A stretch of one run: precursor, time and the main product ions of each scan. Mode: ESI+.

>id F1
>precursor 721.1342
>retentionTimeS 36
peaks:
(622.029, 100.0), (100.113, 30.7), (623.031, 14.5), (101.117, 3.2), (540.002, 3.0), (477.991, 2.0)
END

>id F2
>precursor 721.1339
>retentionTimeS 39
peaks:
(622.030, 100.0), (100.113, 26.8), (623.030, 12.7), (540.007, 2.7), (624.030, 2.4), (101.118, 2.1)
END

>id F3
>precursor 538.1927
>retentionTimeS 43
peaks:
(83.087, 100.0), (180.069, 58.3), (359.131, 39.2), (84.090, 7.8), (181.072, 5.7), (360.134, 5.6), (277.052, 4.9), (198.080, 4.9), (361.130, 3.2)
END

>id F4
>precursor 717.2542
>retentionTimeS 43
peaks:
(180.069, 100.0), (359.131, 89.1), (83.087, 53.3), (360.134, 13.8), (277.052, 10.3), (198.080, 9.0), (361.129, 8.1), (181.072, 7.5), (182.066, 3.6), (84.090, 3.6),
(341.120, 2.2)
END

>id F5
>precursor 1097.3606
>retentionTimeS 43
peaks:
(381.113, 100.0), (202.051, 70.0), (382.116, 15.9), (197.096, 13.4), (560.174, 12.7), (220.062, 9.1), (383.111, 9.1), (203.055, 5.2), (387.110, 4.4), (468.137, 3.6),
(346.071, 3.4), (301.156, 3.3), (561.178, 3.1), (557.166, 3.0), (204.048, 2.9), (378.105, 2.9), (122.094, 2.7), (376.158, 2.5)
END

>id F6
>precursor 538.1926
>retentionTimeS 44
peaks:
(83.087, 100.0), (180.069, 59.6), (359.131, 37.7), (84.089, 8.1), (360.132, 6.2), (277.053, 5.3), (198.080, 4.8), (181.072, 4.7), (361.127, 3.8), (182.065, 2.8)
END

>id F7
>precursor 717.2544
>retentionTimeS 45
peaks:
(180.069, 100.0), (359.131, 89.0), (83.087, 56.8), (360.134, 13.7), (277.053, 10.7), (198.080, 9.1), (361.129, 8.6), (181.072, 8.1), (182.066, 4.3), (84.090, 3.4),
(341.120, 2.3)
END

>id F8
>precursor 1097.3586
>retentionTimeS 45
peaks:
(381.113, 100.0), (202.052, 67.3), (382.116, 15.1), (197.096, 12.8), (560.175, 12.2), (383.111, 9.3), (220.062, 8.5), (203.054, 5.0), (387.110, 4.1), (301.156, 3.5),
(468.137, 3.4), (346.071, 3.3), (557.166, 2.9), (561.177, 2.9), (204.048, 2.8), (378.106, 2.7), (376.158, 2.6), (122.094, 2.5)
END

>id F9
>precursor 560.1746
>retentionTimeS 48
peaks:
(202.051, 100.0), (122.094, 53.7), (220.061, 10.1), (203.054, 8.1), (119.972, 7.8), (351.021, 4.2), (123.099, 4.2), (381.114, 4.1), (204.048, 3.4), (140.105, 3.1),
(350.038, 3.0), (197.096, 2.7), (333.928, 2.2)
END

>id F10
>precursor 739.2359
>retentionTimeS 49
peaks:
(202.051, 100.0), (122.094, 20.1), (381.112, 14.4), (220.062, 11.6), (203.055, 6.7), (197.096, 4.8), (204.049, 4.3), (512.071, 3.9), (199.092, 2.9), (382.117, 2.6),
(333.926, 2.4), (301.156, 2.2), (494.059, 2.1), (350.037, 2.0)
END

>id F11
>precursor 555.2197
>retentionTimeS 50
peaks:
(197.096, 100.0), (202.052, 27.5), (122.095, 17.6), (198.098, 6.5), (351.021, 6.2), (199.092, 5.0), (220.061, 3.8), (433.104, 3.7), (100.112, 3.6), (184.991, 3.2),
(250.930, 2.9), (83.086, 2.6), (333.016, 2.6), (350.038, 2.5), (512.078, 2.3), (180.068, 2.2), (268.942, 2.1)
END

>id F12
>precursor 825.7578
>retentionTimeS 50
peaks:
(346.071, 100.0), (512.071, 88.5), (387.110, 60.8), (305.032, 49.4), (494.062, 41.7), (83.087, 37.0), (378.108, 36.2), (594.152, 25.3), (468.138, 25.0), (180.069, 22.3),
(429.991, 19.6), (350.035, 19.1), (347.067, 18.9), (337.067, 18.5), (514.069, 16.4), (202.051, 15.0), (513.070, 14.8), (306.028, 13.8)
END

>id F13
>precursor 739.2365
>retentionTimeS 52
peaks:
(202.051, 100.0), (122.094, 19.4), (381.113, 12.9), (220.062, 11.6), (203.054, 8.4), (512.073, 4.8), (197.096, 4.7), (204.047, 4.1), (333.925, 3.0), (119.973, 2.7),
(382.114, 2.3), (301.155, 2.3), (346.071, 2.1), (83.086, 2.0)
END

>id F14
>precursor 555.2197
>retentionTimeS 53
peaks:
(197.095, 100.0), (202.051, 45.4), (122.094, 25.9), (351.021, 10.9), (198.100, 10.0), (199.094, 7.6), (100.111, 5.1), (433.101, 4.9), (350.039, 4.4), (333.009, 4.1),
(83.087, 4.0), (512.078, 3.7), (415.085, 3.6), (334.017, 3.5), (220.060, 3.1), (268.940, 2.9), (119.975, 2.6), (432.114, 2.6)
END

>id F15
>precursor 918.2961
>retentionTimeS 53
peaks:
(202.052, 100.0), (381.113, 46.6), (220.062, 13.6), (197.096, 10.7), (203.053, 9.1), (122.095, 7.9), (382.116, 7.3), (383.108, 5.5), (346.071, 4.5), (387.110, 4.2),
(204.049, 3.9), (301.156, 3.9), (512.071, 2.3), (378.108, 2.3), (305.034, 2.1)
END

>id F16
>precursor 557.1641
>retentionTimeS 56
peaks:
(202.051, 100.0), (122.095, 67.2), (197.095, 37.7), (203.054, 19.4), (220.062, 15.0), (119.971, 6.8), (204.050, 5.3), (198.105, 4.9), (375.132, 4.2)
END

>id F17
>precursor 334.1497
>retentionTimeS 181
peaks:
(127.038, 100.0), (225.075, 84.6), (155.070, 64.6), (109.028, 53.6), (271.081, 38.5), (97.030, 38.4), (121.029, 30.6), (129.054, 20.4), (135.044, 19.5), (85.030, 17.2),
(207.066, 15.9), (226.079, 15.3), (123.045, 11.9), (128.043, 11.1), (177.056, 11.1), (151.041, 10.2), (145.050, 9.5), (161.059, 8.4)
END

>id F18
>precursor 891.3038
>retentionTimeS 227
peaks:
(213.086, 100.0), (231.097, 81.5), (891.300, 42.8), (335.114, 34.2), (207.066, 19.3), (214.088, 10.1), (353.127, 8.9), (232.101, 5.2), (277.072, 4.7), (147.047, 4.5),
(208.072, 4.3)
END

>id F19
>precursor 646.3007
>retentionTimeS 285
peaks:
(383.150, 100.0), (147.045, 88.1), (384.155, 19.3), (167.070, 15.1), (351.123, 11.4), (229.087, 9.4), (547.194, 7.8), (148.047, 6.8), (644.020, 6.4), (368.126, 6.2),
(355.154, 5.6), (291.108, 5.1)
END

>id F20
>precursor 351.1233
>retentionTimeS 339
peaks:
(231.065, 100.0), (189.019, 31.5), (135.081, 18.5), (189.053, 10.8), (249.074, 10.7), (232.070, 8.0), (351.128, 5.5), (207.032, 3.4)
END

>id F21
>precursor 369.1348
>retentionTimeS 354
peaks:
(285.075, 100.0), (313.071, 87.2), (369.135, 80.2), (270.052, 31.9), (286.082, 22.1), (298.046, 17.7), (314.071, 17.3), (215.070, 16.3), (255.065, 14.2), (243.066, 14.1),
(271.060, 14.0), (299.128, 14.0), (257.083, 10.8), (283.059, 8.9), (149.027, 8.5), (228.040, 7.7), (229.094, 7.7), (227.072, 7.4)
END

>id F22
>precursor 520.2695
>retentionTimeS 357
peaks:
(301.107, 100.0), (302.110, 18.9), (273.112, 18.8), (421.163, 11.9), (274.115, 4.8), (422.167, 4.1), (303.112, 3.3), (125.060, 2.9), (379.150, 2.9), (147.044, 2.7)
END

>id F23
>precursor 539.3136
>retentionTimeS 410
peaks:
(483.248, 100.0), (104.108, 32.0), (146.981, 21.5), (484.250, 20.1), (337.272, 17.5), (502.324, 9.0), (539.318, 7.4), (176.992, 5.6), (184.078, 5.1), (537.300, 4.8)
END

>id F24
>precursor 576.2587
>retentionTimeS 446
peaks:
(576.262, 100.0), (393.261, 24.0), (301.143, 18.1), (394.260, 5.1), (205.994, 4.5)
END

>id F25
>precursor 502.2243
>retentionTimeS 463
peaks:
(502.224, 100.0), (319.225, 24.2), (320.226, 6.4), (205.986, 2.4)
END

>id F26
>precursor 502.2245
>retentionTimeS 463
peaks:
(502.224, 100.0), (319.225, 24.9), (320.228, 4.4), (205.987, 3.5), (285.173, 1.0)
END

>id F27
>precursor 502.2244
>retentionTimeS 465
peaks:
(502.224, 100.0), (319.227, 19.7), (205.991, 7.1), (320.233, 3.2), (183.139, 1.3)
END

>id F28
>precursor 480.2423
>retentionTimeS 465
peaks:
(183.138, 100.0), (251.238, 38.8), (169.160, 38.2), (184.142, 11.5), (141.127, 9.6), (279.232, 8.3), (252.240, 7.6), (95.089, 5.0), (109.102, 4.8), (170.159, 3.9),
(151.147, 3.8), (233.229, 3.4), (153.129, 2.9), (135.117, 2.9), (121.102, 2.7), (123.082, 2.1), (123.117, 2.0)
END

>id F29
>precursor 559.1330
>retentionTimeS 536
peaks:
(559.132, 100.0), (357.067, 8.5), (225.056, 5.6), (301.062, 4.9), (358.070, 4.8), (224.063, 4.7), (356.073, 3.3), (209.029, 2.8), (286.006, 2.5), (302.066, 2.5),
(223.069, 2.4), (287.016, 2.4)
END

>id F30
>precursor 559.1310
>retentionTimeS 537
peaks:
(559.132, 100.0), (223.063, 7.8), (301.063, 6.9), (227.044, 6.9), (287.008, 5.4), (356.074, 5.0), (358.069, 4.6), (207.033, 3.6), (224.067, 3.6), (225.049, 3.6)
END

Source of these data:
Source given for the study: food metagenome
Instrument: maXis
Preparation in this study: Standard ethanol extraction of food; C18 reversed-phase UHPLC, Bruker maXis Impact QTOF, positive polarity LC-MS/MS.
Method: C18 UHPLC, positive mode, maXis Impact
Material: Tamarind_candy
Extract: ethanol
Data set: GFOP - Food - plate26 fruit/veg mixed
